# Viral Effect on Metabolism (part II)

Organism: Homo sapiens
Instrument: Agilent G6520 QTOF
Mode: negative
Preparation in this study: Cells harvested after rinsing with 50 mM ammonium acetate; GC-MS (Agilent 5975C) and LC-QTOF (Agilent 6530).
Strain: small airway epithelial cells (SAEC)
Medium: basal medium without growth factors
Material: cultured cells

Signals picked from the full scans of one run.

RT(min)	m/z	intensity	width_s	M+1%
20.11	337.898	1.0e3	16	-
20.13	547.942	1.5e3	12	-
20.13	253.072	1.5e3	11	-
20.13	516.020	1.2e3	11	-
20.13	176.977	1.1e3	16	-
20.13	304.169	1.1e3	14	-
20.15	550.944	1.2e3	12	-
20.15	589.975	1.1e3	11	-
20.15	307.076	1.1e3	35	-
20.15	487.280	9.9e2	11	-
20.16	247.054	2.5e3	10	-
20.16	249.023	2.4e3	14	-
20.16	392.903	1.9e3	13	22
20.16	932.285	1.3e3	12	39
20.16	234.920	1.2e3	10	-
20.16	198.954	1.2e3	18	-
20.18	447.999	2.4e3	11	-
20.18	1062.018	1.1e3	184	-
20.20	408.010	1.8e3	11	-
20.20	544.944	1.6e3	12	-
20.20	545.943	1.4e3	10	51
20.20	521.003	1.2e3	10	-
20.20	517.474	1.2e3	10	-
20.23	134.973	1.4e3	11	-
20.25	134.050	3.1e3	5	-
20.25	177.036	3.0e3	5	-
20.25	516.866	2.8e3	5	-
20.25	158.924	2.1e3	31	-
20.25	623.802	2.1e3	4	-
20.25	544.830	1.8e3	5	-
20.25	599.247	1.4e3	5	-
20.25	270.996	1.3e3	5	-
20.25	171.131	1.2e3	5	-
20.25	123.040	1.1e3	6	-
20.26	193.044	2.4e3	5	-
20.26	174.053	1.8e3	5	-
20.26	407.939	1.7e3	4	-
20.26	253.045	1.6e3	5	-
20.26	192.060	1.3e3	4	-
20.26	271.052	1.1e3	5	-
20.26	198.943	1.1e3	5	-
20.26	263.947	1.0e3	5	-
20.28	447.917	2.3e3	5	-
20.28	473.191	1.9e3	5	-
20.28	426.949	1.9e3	5	28
20.28	209.055	1.6e3	4	-
20.28	423.201	1.3e3	5	-
20.28	196.981	1.3e3	4	-
20.28	132.998	1.2e3	45	-
20.28	257.898	1.2e3	4	-
20.28	270.851	1.1e3	5	-
20.30	449.207	2.9e3	5	-
20.30	283.230	2.8e3	5	-
20.30	447.191	2.5e3	5	-
20.30	607.250	2.3e3	5	39
20.30	318.218	2.0e3	5	-
20.30	122.974	2.0e3	6	-
20.30	310.859	1.3e3	5	-
20.30	520.899	1.2e3	5	-
20.30	661.749	1.1e3	5	-
20.30	204.899	1.1e3	5	-
20.35	347.011	1.7e3	5	-
20.36	475.300	1.4e3	38	-
20.36	408.011	1.4e3	6	-
20.36	134.969	1.2e3	12	-
20.36	760.196	1.1e3	8	-
20.38	529.958	2.5e3	9	-
20.38	263.474	2.1e3	7	-
20.38	346.055	2.0e3	7	-
20.38	171.138	1.6e3	183	-
20.38	338.988	1.4e3	11	-
20.38	547.943	1.2e3	7	-
20.40	448.000	1.7e3	10	-
20.40	461.285	1.4e3	11	-
20.40	427.025	1.4e3	8	-
20.40	271.027	1.3e3	12	-
20.40	516.972	1.3e3	8	-
20.40	297.201	1.2e3	46	-
20.41	176.979	1.1e3	39	-
20.43	263.036	1.2e3	7	-
20.43	565.321	1.1e3	40	-
20.46	476.335	3.0e3	135	-
20.46	122.968	2.1e3	202	-
20.46	599.377	1.6e3	128	-
20.46	325.020	1.3e3	8	-
20.46	291.212	1.2e3	24	-
20.48	347.213	1.1e3	22	-
20.48	499.272	1.0e3	29	-
20.50	391.249	1.5e3	95	-
20.50	445.289	1.0e3	10	-
20.51	396.862	1.6e3	16	-
20.53	132.997	1.2e3	39	-
20.53	487.279	1.1e3	30	47
20.53	254.022	1.0e3	50	-
20.56	248.972	2.1e3	88	-
20.56	489.280	1.5e3	11	-
20.60	365.235	1.5e3	38	-
20.60	227.199	1.1e3	7	-
20.61	609.351	1.6e3	48	-
20.61	477.332	1.1e3	19	-
